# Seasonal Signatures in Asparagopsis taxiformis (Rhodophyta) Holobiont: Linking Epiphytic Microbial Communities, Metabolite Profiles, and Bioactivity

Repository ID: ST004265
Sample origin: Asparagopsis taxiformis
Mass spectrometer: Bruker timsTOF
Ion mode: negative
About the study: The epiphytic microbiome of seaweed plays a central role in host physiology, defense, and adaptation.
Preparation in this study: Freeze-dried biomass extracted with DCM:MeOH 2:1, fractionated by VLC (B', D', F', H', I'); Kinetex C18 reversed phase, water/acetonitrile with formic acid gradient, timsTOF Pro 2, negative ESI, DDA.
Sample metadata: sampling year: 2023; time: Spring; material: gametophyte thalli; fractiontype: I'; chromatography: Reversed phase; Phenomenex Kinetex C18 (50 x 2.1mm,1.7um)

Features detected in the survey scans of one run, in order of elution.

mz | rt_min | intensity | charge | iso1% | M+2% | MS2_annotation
173.057 | 0.42 | 3.8e4 | - | - | - |
272.973 | 0.42 | 1.0e4 | - | - | - |
253.094 | 0.45 | 1.1e6 | 1 | 10 | 2 |
141.017 | 0.45 | 5.3e5 | - | - | - |
313.115 | 0.45 | 7.8e4 | - | - | - | C11H21O10-
160.843 | 0.45 | 1.6e4 | - | - | - |
146.046 | 0.45 | 8.8e3 | - | - | - |
168.034 | 0.45 | 8.3e3 | - | - | - |
158.845 | 0.45 | 8.0e3 | - | - | - |
162.841 | 0.45 | 7.7e3 | - | - | - |
161.046 | 0.45 | 6.5e3 | - | - | - |
193.072 | 0.45 | 4.9e3 | - | - | - |
250.740 | 0.45 | 4.9e3 | - | - | - |
126.905 | 0.48 | 1.5e6 | - | - | - |
124.992 | 0.48 | 7.0e5 | 1 | 3 | 5 |
182.825 | 0.48 | 5.5e5 | - | - | - |
333.020 | 0.48 | 3.2e5 | 1 | 10 | 101 |
180.827 | 0.48 | 2.9e5 | - | - | - |
138.875 | 0.48 | 2.7e5 | - | - | - |
184.823 | 0.48 | 2.5e5 | - | - | - |
289.070 | 0.48 | 2.0e5 | 1 | 10 | 31 |
136.878 | 0.48 | 2.0e5 | - | - | - |
116.973 | 0.48 | 1.2e5 | - | - | - |
436.926 | 0.48 | 1.2e5 | 1 | 10 | 52 |
392.976 | 0.48 | 1.1e5 | 1 | 11 | 24 |
390.978 | 0.48 | 9.0e4 | 1 | 10 | - |
160.922 | 0.48 | 8.3e4 | - | - | - |
162.920 | 0.48 | 8.3e4 | - | - | - |
140.873 | 0.48 | 6.4e4 | - | - | - |
381.006 | 0.48 | 6.0e4 | - | - | - |
240.784 | 0.48 | 5.8e4 | - | - | - |
434.928 | 0.48 | 5.8e4 | - | - | - |
228.898 | 0.48 | 4.8e4 | - | - | - |
226.900 | 0.48 | 4.6e4 | - | - | - |
347.029 | 0.48 | 4.2e4 | - | - | - |
242.782 | 0.48 | 3.8e4 | - | - | - |
349.026 | 0.48 | 3.0e4 | - | - | - |
286.732 | 0.48 | 2.6e4 | - | - | - |
238.786 | 0.48 | 2.5e4 | - | - | - |
194.837 | 0.48 | 2.3e4 | - | - | - |
220.879 | 0.48 | 2.2e4 | - | - | - |
647.078 | 0.48 | 2.0e4 | - | - | - |
344.690 | 0.48 | 2.0e4 | - | - | - |
106.981 | 0.48 | 2.0e4 | - | - | - |
152.937 | 0.48 | 1.9e4 | 1 | 15 | 78 |
691.027 | 0.48 | 1.9e4 | - | - | - |
124.008 | 0.48 | 1.9e4 | - | - | - |
201.859 | 0.48 | 1.8e4 | - | - | - |
198.831 | 0.48 | 1.8e4 | - | - | - |
243.099 | 0.48 | 1.8e4 | - | - | - |
218.881 | 0.48 | 1.8e4 | - | - | - |
242.926 | 0.48 | 1.7e4 | - | - | - |
152.039 | 0.48 | 1.7e4 | - | - | - |
244.924 | 0.48 | 1.6e4 | - | - | - |
199.993 | 0.48 | 1.5e4 | - | - | - |
179.956 | 0.48 | 1.4e4 | - | - | - |
645.080 | 0.48 | 1.3e4 | - | - | - |
128.036 | 0.48 | 1.3e4 | - | - | - |
218.790 | 0.48 | 1.3e4 | - | - | - |
199.861 | 0.48 | 1.2e4 | - | - | - |
330.807 | 0.48 | 1.2e4 | - | - | - |
302.882 | 0.48 | 1.1e4 | - | - | - |
130.890 | 0.48 | 1.0e4 | - | - | - |
166.018 | 0.48 | 9.3e3 | - | - | - |
277.007 | 0.48 | 7.6e3 | - | - | - |
110.976 | 0.48 | 7.4e3 | - | - | - |
538.832 | 0.48 | 7.3e3 | - | - | - |
324.929 | 0.48 | 7.3e3 | - | - | - |
300.884 | 0.48 | 7.0e3 | - | - | - |
321.968 | 0.48 | 6.5e3 | - | - | - |
554.835 | 0.48 | 6.0e3 | - | - | - |
351.022 | 0.48 | 5.8e3 | - | - | - |
340.988 | 0.48 | 5.0e3 | - | - | - |
156.931 | 0.48 | 4.1e3 | - | - | - |
122.976 | 0.48 | 3.2e3 | - | - | - |
172.843 | 0.51 | 3.4e5 | - | - | - |
174.841 | 0.51 | 1.7e5 | - | - | - |
170.845 | 0.51 | 1.6e5 | - | - | - |
216.833 | 0.51 | 9.4e4 | - | - | - |
218.832 | 0.51 | 8.4e4 | - | - | - |
163.897 | 0.51 | 7.2e4 | - | - | - |
165.895 | 0.51 | 6.9e4 | - | - | - |
228.814 | 0.51 | 5.5e4 | - | - | - |
230.812 | 0.51 | 5.3e4 | - | - | - |
214.835 | 0.51 | 4.8e4 | - | - | - |
128.893 | 0.51 | 3.7e4 | - | - | - |
220.830 | 0.51 | 3.6e4 | - | - | - |
198.884 | 0.51 | 2.9e4 | 1 | 15 | 40 |
196.886 | 0.51 | 2.0e4 | - | - | - |
499.091 | 0.51 | 1.5e4 | 1 | 26 | - |
119.947 | 0.51 | 1.4e4 | - | - | - |
242.834 | 0.51 | 1.3e4 | - | - | - |
340.896 | 0.51 | 1.3e4 | 1 | 29 | 48 |
507.195 | 0.51 | 1.1e4 | - | - | - |
346.014 | 0.51 | 9.9e3 | - | - | - |
365.033 | 0.51 | 9.9e3 | - | - | - |
414.947 | 0.51 | 9.1e3 | - | - | - |
204.001 | 0.51 | 8.4e3 | - | - | - |
338.899 | 0.51 | 7.9e3 | - | - | - |
244.832 | 0.51 | 7.1e3 | - | - | - |
475.046 | 0.51 | 7.0e3 | - | - | - |
384.846 | 0.51 | 6.8e3 | - | - | - |
520.994 | 0.51 | 6.7e3 | - | - | - |
304.933 | 0.51 | 6.5e3 | - | - | - |
146.907 | 0.51 | 6.4e3 | - | - | - |
294.949 | 0.51 | 6.2e3 | - | - | - |
138.023 | 0.51 | 6.2e3 | - | - | - |
447.036 | 0.51 | 6.1e3 | - | - | - |
240.836 | 0.51 | 6.1e3 | - | - | - |
518.996 | 0.51 | 6.1e3 | - | - | - |
412.949 | 0.51 | 6.0e3 | - | - | - |
296.947 | 0.51 | 5.8e3 | - | - | - |
143.992 | 0.51 | 5.8e3 | - | - | - |
148.905 | 0.51 | 5.8e3 | - | - | - |
302.934 | 0.51 | 5.3e3 | - | - | - |
208.911 | 0.51 | 5.2e3 | - | - | - |
472.905 | 0.51 | 5.1e3 | - | - | - |
496.950 | 0.51 | 5.0e3 | - | - | - |
370.995 | 0.51 | 5.0e3 | - | - | - |
497.002 | 0.51 | 4.8e3 | - | - | - |
368.999 | 0.51 | 4.2e3 | - | - | - |
477.044 | 0.51 | 4.1e3 | - | - | - |
494.952 | 0.51 | 4.1e3 | - | - | - |
452.999 | 0.51 | 3.7e3 | - | - | - |
469.032 | 0.51 | 3.5e3 | - | - | - |
451.002 | 0.51 | 3.0e3 | - | - | - |
384.938 | 0.51 | 2.6e3 | - | - | - |
101.025 | 0.51 | 2.5e3 | - | - | - |
335.085 | 0.54 | 7.2e4 | 1 | 25 | 17 |
176.982 | 0.54 | 5.2e4 | 1 | 17 | 48 |
283.029 | 0.54 | 3.6e4 | - | - | - |
417.088 | 0.54 | 3.1e4 | 1 | 29 | 20 |
220.931 | 0.54 | 2.7e4 | 1 | 13 | 106 |
311.041 | 0.54 | 2.3e4 | 1 | 24 | 46 |
356.988 | 0.54 | 1.9e4 | - | - | - |
318.994 | 0.54 | 1.6e4 | - | - | - |
354.990 | 0.54 | 1.5e4 | - | - | - |
477.097 | 0.54 | 1.5e4 | 1 | 40 | 29 |
206.982 | 0.54 | 1.5e4 | - | - | - |
364.941 | 0.54 | 1.4e4 | 1 | 29 | 31 |
320.991 | 0.54 | 1.2e4 | 1 | 26 | - |
362.943 | 0.54 | 1.0e4 | 1 | 38 | - |
393.043 | 0.54 | 1.0e4 | - | - | - |
438.990 | 0.54 | 9.9e3 | - | - | - |
436.992 | 0.54 | 8.6e3 | - | - | - |
170.979 | 0.54 | 8.4e3 | - | - | - |
299.099 | 0.54 | 8.1e3 | - | - | - |
559.099 | 0.54 | 7.8e3 | - | - | - |
319.995 | 0.54 | 6.5e3 | - | - | - |
499.001 | 0.54 | 6.3e3 | - | - | - |
130.088 | 0.54 | 6.3e3 | - | - | - |
162.965 | 0.54 | 5.7e3 | - | - | - |
298.886 | 0.54 | 5.7e3 | - | - | - |
214.862 | 0.54 | 5.5e3 | - | - | - |
507.045 | 0.54 | 5.3e3 | - | - | - |
119.035 | 0.54 | 5.3e3 | - | - | - |
395.041 | 0.54 | 5.3e3 | - | - | - |
285.027 | 0.54 | 5.2e3 | - | - | - |
425.041 | 0.54 | 5.1e3 | - | - | - |
321.069 | 0.54 | 4.9e3 | - | - | - |
348.995 | 0.54 | 4.5e3 | - | - | - |
120.910 | 0.54 | 4.2e3 | - | - | - |
269.014 | 0.54 | 4.0e3 | - | - | - |
224.927 | 0.54 | 3.7e3 | - | - | - |
403.072 | 0.54 | 3.6e3 | - | - | - |
118.912 | 0.54 | 3.4e3 | - | - | - |
274.964 | 0.54 | 3.0e3 | - | - | - |
323.023 | 0.54 | 3.0e3 | - | - | - |
304.978 | 0.54 | 2.9e3 | - | - | - |
180.976 | 0.54 | 2.8e3 | - | - | - |
201.026 | 0.57 | 5.2e5 | 1 | 18 | 14 |
343.038 | 0.57 | 7.5e4 | 1 | 32 | 32 |
301.027 | 0.57 | 2.1e4 | 1 | 34 | 32 |
192.959 | 0.57 | 1.5e4 | - | - | - |
329.022 | 0.57 | 1.1e4 | 1 | 35 | 32 |
236.909 | 0.57 | 8.7e3 | - | - | - |
238.907 | 0.57 | 8.3e3 | - | - | - |
134.971 | 0.57 | 8.1e3 | - | - | - |
276.983 | 0.57 | 7.8e3 | - | - | - |
299.007 | 0.57 | 7.5e3 | - | - | - |
334.971 | 0.57 | 6.8e3 | - | - | - |
322.930 | 0.57 | 6.2e3 | - | - | - |
485.051 | 0.57 | 5.6e3 | - | - | - |
320.933 | 0.57 | 4.9e3 | - | - | - |
501.028 | 0.57 | 4.8e3 | - | - | - |
241.019 | 0.57 | 4.8e3 | - | - | - |
194.956 | 0.57 | 4.8e3 | - | - | - |
236.993 | 0.57 | 4.5e3 | - | - | - |
493.075 | 0.57 | 4.0e3 | - | - | - |
206.915 | 0.57 | 3.8e3 | - | - | - |
150.948 | 0.57 | 3.7e3 | - | - | - |
441.019 | 0.57 | 3.7e3 | - | - | - |
292.961 | 0.57 | 3.0e3 | - | - | - |
187.010 | 0.60 | 3.7e4 | 1 | 17 | 14 |
159.015 | 0.60 | 3.5e4 | 1 | 18 | 16 |
359.016 | 0.60 | 3.1e4 | 1 | 24 | 18 |
157.036 | 0.60 | 2.5e4 | 1 | 19 | 18 |
143.020 | 0.60 | 1.8e4 | 1 | 14 | - |
345.001 | 0.60 | 5.7e3 | - | - | - |
374.993 | 0.60 | 5.2e3 | - | - | - |
